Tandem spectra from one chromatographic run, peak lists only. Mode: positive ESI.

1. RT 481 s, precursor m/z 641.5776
339.2882: 15
340.2948: 28
341.2941: 29
342.2991: 18
343.3156: 4
344.3128: 4
604.5341: 9
606.5450: 100
624.5554: 9
641.5795: 62

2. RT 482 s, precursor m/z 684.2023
207.0304: 3
221.0847: 4
223.0627: 1
266.9981: 5
281.0530: 5
295.1049: 2
341.0210: 18
355.0705: 12
400.9743: 3
429.0835: 27
684.2014: 100

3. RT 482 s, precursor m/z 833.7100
184.0726: 15
185.0747: 1
650.5169: 1
774.5074: 1
774.5694: 2
833.7004: 100

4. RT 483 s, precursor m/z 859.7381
184.0729: 17
801.6828: 100

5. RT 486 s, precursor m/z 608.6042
250.2534: 8
264.2697: 16
278.2817: 8
320.3392: 5
572.5736: 14
590.5860: 100
608.5969: 39

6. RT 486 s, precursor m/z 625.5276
59.0630: 19
111.1124: 2
221.0896: 1
257.2349: 2
370.1253: 1
505.4322: 4
607.5903: 4
607.6132: 6
623.5361: 4
625.5253: 100

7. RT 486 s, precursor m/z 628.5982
183.1771: 1
252.2661: 1
262.2515: 10
264.2677: 12
280.2624: 1
282.2719: 1
282.2846: 1
339.2867: 1
340.2876: 1
369.3297: 1
411.3489: 15
439.3761: 6
593.5286: 3
593.5505: 7
610.5876: 6
610.6268: 1
611.5555: 1
628.5974: 100

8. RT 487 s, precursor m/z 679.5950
59.0630: 12
100.1108: 4
265.2602: 2
296.2928: 6
324.3171: 1
333.2767: 4
381.2979: 2
382.3059: 1
383.3229: 3
384.3187: 4
441.4037: 2
574.4854: 1
580.5605: 5
581.5452: 9
644.5607: 4
662.5183: 2
662.5455: 3
679.5907: 100

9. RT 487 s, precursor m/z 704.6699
59.0627: 7
184.0727: 26
185.0763: 5
262.2585: 1
369.3504: 2
370.3602: 2
605.5731: 2
628.5930: 4
646.6085: 2
686.5706: 2
687.5724: 1
704.6680: 100

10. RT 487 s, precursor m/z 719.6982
184.0726: 16
262.2543: 32
319.1958: 5
321.2121: 9
351.2144: 12
463.3463: 11
584.5883: 10
602.5830: 100
620.5752: 4
620.5980: 37
659.4888: 20
701.5687: 5
719.7008: 18

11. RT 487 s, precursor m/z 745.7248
184.0735: 8
262.2550: 11
264.2715: 8
610.5900: 8
628.6003: 100
646.6136: 34
745.7146: 25

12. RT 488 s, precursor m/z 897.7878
184.0712: 6
264.2690: 11
600.5981: 9
618.6160: 45
636.6268: 7
778.5901: 6
778.6226: 11
780.6735: 100
798.6812: 59
810.6072: 8
810.6576: 12
812.6114: 8
837.6653: 36
837.6972: 26
838.5955: 18
839.6120: 7
839.6790: 18
897.7870: 32

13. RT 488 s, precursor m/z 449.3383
59.0627: 57
350.3456: 14
410.3134: 5
419.3316: 3
428.8047: 4
449.3441: 100

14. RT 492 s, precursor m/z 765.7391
184.0751: 17
185.0771: 7
282.2807: 13
308.2997: 4
327.2842: 4
576.5190: 12
579.5317: 32
579.5502: 11
580.5397: 80
604.5293: 8
624.5026: 5
630.4600: 8
648.6352: 48
666.5756: 12
666.6399: 100

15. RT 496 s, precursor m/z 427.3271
100.1114: 2
135.1146: 1
162.9456: 13
184.0721: 1
222.0162: 3
240.0316: 1
264.2692: 12
418.3174: 24
427.3247: 100

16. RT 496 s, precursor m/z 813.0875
264.2681: 30
614.6206: 13
632.6331: 44
650.6432: 5
794.6835: 100
795.6863: 4

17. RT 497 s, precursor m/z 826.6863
184.0724: 38
654.6151: 12
778.6081: 27
815.6978: 100

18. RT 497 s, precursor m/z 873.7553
184.0730: 17
815.6981: 100
873.7492: 16

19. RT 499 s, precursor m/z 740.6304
282.2796: 13
361.2743: 9
467.3730: 74
551.5029: 30
599.4933: 4
740.6381: 100

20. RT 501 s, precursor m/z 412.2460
83.0875: 19
100.1125: 100
412.2466: 54

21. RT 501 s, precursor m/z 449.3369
59.0632: 75
350.2272: 13
366.1656: 14
410.3289: 6
419.3423: 4
428.8117: 8
449.3338: 100

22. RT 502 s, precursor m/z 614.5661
313.2748: 12
327.2907: 5
341.3065: 12
579.5339: 100
614.5660: 16

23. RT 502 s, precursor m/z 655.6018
264.2665: 4
282.2784: 5
283.2820: 6
300.2890: 5
355.2867: 7
356.2892: 6
381.3039: 6
382.3085: 8
550.4897: 13
619.6202: 17
637.6284: 100

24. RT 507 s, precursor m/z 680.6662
59.0627: 14
263.2361: 2
379.2815: 3
381.3022: 4
383.3147: 22
407.3161: 28
409.3305: 2
435.3434: 2
495.2639: 2
547.4722: 2
551.3232: 2
575.5019: 27
603.5383: 3
604.6057: 5
607.3948: 5
645.5546: 1
663.4514: 14
680.6647: 100

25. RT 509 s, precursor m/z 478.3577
88.0758: 20
88.1135: 100
427.8238: 11
478.3586: 25

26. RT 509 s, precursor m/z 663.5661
175.1497: 6
189.1685: 6
243.2092: 7
247.2379: 6
277.2197: 6
278.2847: 28
279.2894: 25
295.2342: 15
369.3554: 55
477.4305: 9
477.4554: 6
495.2666: 31
551.3233: 33
607.3748: 12
607.3976: 18
627.6168: 14
645.6385: 100
663.5699: 73

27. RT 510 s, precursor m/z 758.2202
147.0659: 2
184.0726: 4
207.0311: 2
221.0829: 3
266.9942: 1
281.0505: 17
326.9646: 1
341.0165: 8
355.0720: 4
415.0345: 6
429.0871: 7
503.1046: 13
758.2198: 100

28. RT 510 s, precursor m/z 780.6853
100.1122: 7
146.9808: 2
184.0734: 6
475.3267: 2
481.3871: 1
507.4025: 2
575.4941: 2
575.5117: 2
577.5319: 2
597.4880: 18
721.4787: 26
745.6235: 7
763.6323: 1
780.6795: 100

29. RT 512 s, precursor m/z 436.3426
57.0717: 6
113.1341: 8
149.0225: 80
167.0349: 16
279.1595: 23
293.1441: 5
335.1774: 10
391.2836: 70
419.3154: 4
436.3378: 100

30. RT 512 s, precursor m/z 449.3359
59.0626: 50
350.3414: 22
366.1796: 5
366.2234: 7
410.3380: 7
419.3251: 23
428.8429: 4
449.3346: 100

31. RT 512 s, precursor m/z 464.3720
74.0968: 49
162.9443: 12
207.0288: 7
343.0122: 13
404.2310: 5
425.3411: 7
434.3337: 95
434.8218: 7
464.3689: 100

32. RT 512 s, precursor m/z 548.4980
107.0506: 20
149.0596: 40
163.1130: 8
167.0698: 21
419.3522: 83
475.4149: 100
531.4672: 7
531.4864: 9
548.5043: 80

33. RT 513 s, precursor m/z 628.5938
313.2743: 2
327.2930: 8
341.3101: 7
355.3162: 1
383.3116: 1
411.3473: 3
439.3823: 1
593.5513: 27
606.6233: 3
610.6199: 2
610.6400: 4
611.5388: 5
628.5997: 100

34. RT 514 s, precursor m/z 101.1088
55.0590: 8
55.0697: 3
56.0617: 14
59.0630: 28
60.0466: 2
83.0864: 2
84.0907: 23
101.1101: 100

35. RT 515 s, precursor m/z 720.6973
59.0635: 6
184.0731: 5
369.3535: 3
579.5328: 34
601.5890: 1
605.5486: 2
619.6129: 6
661.5342: 2
662.5148: 1
703.5601: 3
720.6946: 100

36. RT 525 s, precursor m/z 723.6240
59.0627: 13
74.0991: 2
369.3501: 1
370.3565: 1
606.6274: 1
607.3885: 2
608.5792: 3
624.6240: 3
624.6456: 1
632.6303: 9
636.6313: 2
650.6317: 2
663.4545: 3
663.5242: 1
664.4664: 2
688.5428: 1
706.5060: 17
723.6182: 100

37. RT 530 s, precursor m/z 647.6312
264.2677: 9
332.3220: 7
360.3499: 18
441.3033: 11
445.3774: 7
612.5936: 100
647.6285: 58

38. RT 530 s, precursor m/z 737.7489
88.1139: 35
264.2684: 22
614.6227: 9
632.6339: 100
650.6456: 36
737.7477: 94

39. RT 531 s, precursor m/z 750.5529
264.2682: 16
265.2727: 8
615.6258: 10
632.6315: 23
633.6366: 100
650.6417: 7
651.6472: 33

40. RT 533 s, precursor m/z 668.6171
313.2699: 6
339.2915: 12
341.3079: 5
369.3325: 23
397.3601: 4
633.5800: 84
650.6464: 9
651.5687: 6
668.6250: 100

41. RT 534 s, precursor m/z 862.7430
261.2214: 5
545.4539: 6
547.4694: 4
549.4844: 16
563.4631: 3
564.4692: 3
565.4756: 4
571.4705: 8
573.4884: 9
575.5007: 5
599.4998: 8
761.5883: 5
780.5468: 4
804.6815: 4
809.6950: 6
827.7100: 67
845.7178: 4
862.7377: 100

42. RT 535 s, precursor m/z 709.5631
278.2826: 2
323.1971: 1
341.2084: 4
410.3387: 1
411.3390: 1
412.3532: 2
435.3469: 4
436.3509: 4
437.3645: 2
438.3679: 2
464.3776: 1
549.4946: 3
550.4904: 19
576.5092: 2
604.5316: 1
646.6535: 4
664.6545: 2
709.5547: 100

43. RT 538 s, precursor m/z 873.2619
59.0627: 6
184.0743: 22
185.0778: 1
599.5111: 2
786.5966: 27
813.4250: 2
838.6885: 2
855.7116: 4
873.2659: 100

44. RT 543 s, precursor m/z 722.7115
59.0631: 10
268.2995: 1
369.3562: 1
423.3483: 1
425.3638: 4
449.3640: 4
451.3773: 1
521.4565: 2
522.5237: 1
575.5062: 5
605.6465: 3
607.5654: 2
622.6527: 2
623.6519: 12
646.6494: 4
664.6632: 1
704.6907: 1
722.7129: 100

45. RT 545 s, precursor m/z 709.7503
88.1139: 46
264.2700: 29
339.2887: 21
369.3598: 9
370.3582: 24
371.3562: 26
429.3751: 25
493.4180: 8
604.6293: 35
622.6474: 74
628.6375: 28
646.6511: 92
650.5048: 10
664.4617: 16
664.6640: 36
674.5872: 10
674.6283: 42
709.7583: 100

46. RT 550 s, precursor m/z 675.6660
360.3510: 43
638.5852: 4
640.6258: 100
641.6872: 7
642.0887: 9
642.2932: 15
642.4767: 8
642.6660: 21
642.8823: 4
658.6374: 8
675.6637: 10

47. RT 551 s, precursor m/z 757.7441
83.0868: 4
100.1131: 60
337.2412: 3
338.2446: 3
697.5898: 10
757.7414: 100

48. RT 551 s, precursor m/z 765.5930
100.1121: 17
369.3517: 6
370.3601: 5
548.4634: 3
580.5336: 13
660.6655: 7
666.6696: 10
678.6713: 6
680.6230: 58
683.6427: 5
703.5971: 5
747.6832: 7
765.6004: 100

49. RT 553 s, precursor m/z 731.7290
74.0982: 28
184.0733: 25
237.2447: 2
264.2685: 2
265.2747: 3
640.6202: 3
671.5859: 3
671.6611: 5
680.6123: 2
713.5989: 3
731.7282: 100

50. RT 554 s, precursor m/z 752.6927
74.0998: 6
88.0776: 36
88.1141: 100
100.1141: 6
184.0749: 7
203.1797: 6
324.2899: 6
361.2727: 19
369.3544: 35
392.2860: 6
392.3098: 7
611.5289: 18
647.5834: 6
661.6619: 26
711.3550: 11
711.3818: 14
711.5475: 8
734.7639: 18

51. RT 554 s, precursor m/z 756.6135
100.1129: 3
184.0742: 4
337.2396: 12
397.2879: 2
696.5867: 24
756.6047: 100

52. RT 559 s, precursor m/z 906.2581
147.0651: 1
207.0320: 1
221.0846: 3
266.9937: 1
281.0529: 5
295.1052: 1
341.0153: 5
355.0687: 11
369.1171: 1
415.0389: 2
429.0882: 18
503.1068: 3
577.1225: 2
651.1210: 1
889.2629: 1
906.2589: 100

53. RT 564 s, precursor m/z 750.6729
88.1129: 10
451.3762: 3
453.3929: 3
463.3779: 1
477.3952: 6
479.4091: 3
491.4071: 1
493.4227: 4
505.4226: 2
521.4567: 2
549.4875: 11
561.4883: 2
563.5004: 1
575.5017: 2
577.5186: 1
603.5343: 1
748.2626: 1
750.6650: 100

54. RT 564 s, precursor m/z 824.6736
102.1265: 10
184.0730: 39
264.2645: 14
501.3929: 19
520.5078: 79
525.3758: 15
525.4003: 18
527.4033: 43
551.3971: 10
601.5240: 100
603.5286: 23
641.6052: 14
764.5497: 25
764.5814: 12
764.6075: 15
765.5658: 13
765.5891: 21
807.6370: 20

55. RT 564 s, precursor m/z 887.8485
88.1136: 9
550.4943: 16
573.4798: 9
574.4910: 31
575.4933: 35
576.5012: 34
578.5245: 10
590.4775: 9
602.5279: 9
614.4843: 10
770.7293: 9
782.7412: 18
786.5940: 54
788.7382: 14
804.4904: 8
852.7130: 15
870.7295: 33
887.8425: 100

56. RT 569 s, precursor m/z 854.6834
184.0713: 18
557.4615: 8
565.5318: 4
579.5293: 6
599.4855: 4
599.5121: 9
649.6492: 5
767.5544: 6
769.6336: 100
772.6459: 9
795.6109: 6
796.6390: 9
810.6289: 11
837.6404: 5
837.6806: 11
837.7044: 8
845.6578: 5

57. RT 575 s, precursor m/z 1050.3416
88.0728: 1
88.1130: 22
184.0715: 3
985.5160: 5
1050.3491: 100

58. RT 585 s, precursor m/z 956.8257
88.1131: 8
100.1124: 5
609.4906: 4
611.4926: 5
635.4938: 6
797.6735: 5
798.6627: 19
871.6780: 10
874.6952: 100
898.6952: 14
921.7442: 7
924.6846: 5
924.7225: 9
924.7910: 4
939.7403: 7

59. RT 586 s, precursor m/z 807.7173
59.0629: 8
184.0713: 9
185.0757: 1
511.4606: 1
547.4603: 1
550.5051: 1
578.4943: 1
579.5421: 1
624.4880: 1
624.5621: 1
712.3307: 1
748.4948: 2
748.5435: 1
789.7809: 1
790.6652: 1
790.6850: 2
797.6697: 4
807.7180: 100

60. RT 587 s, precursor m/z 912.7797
88.1128: 4
339.2938: 2
575.5007: 3
577.5165: 13
599.5002: 2
601.5167: 25
603.5336: 28
613.4799: 3
625.5167: 5
877.7235: 1
895.7383: 13
912.7701: 100

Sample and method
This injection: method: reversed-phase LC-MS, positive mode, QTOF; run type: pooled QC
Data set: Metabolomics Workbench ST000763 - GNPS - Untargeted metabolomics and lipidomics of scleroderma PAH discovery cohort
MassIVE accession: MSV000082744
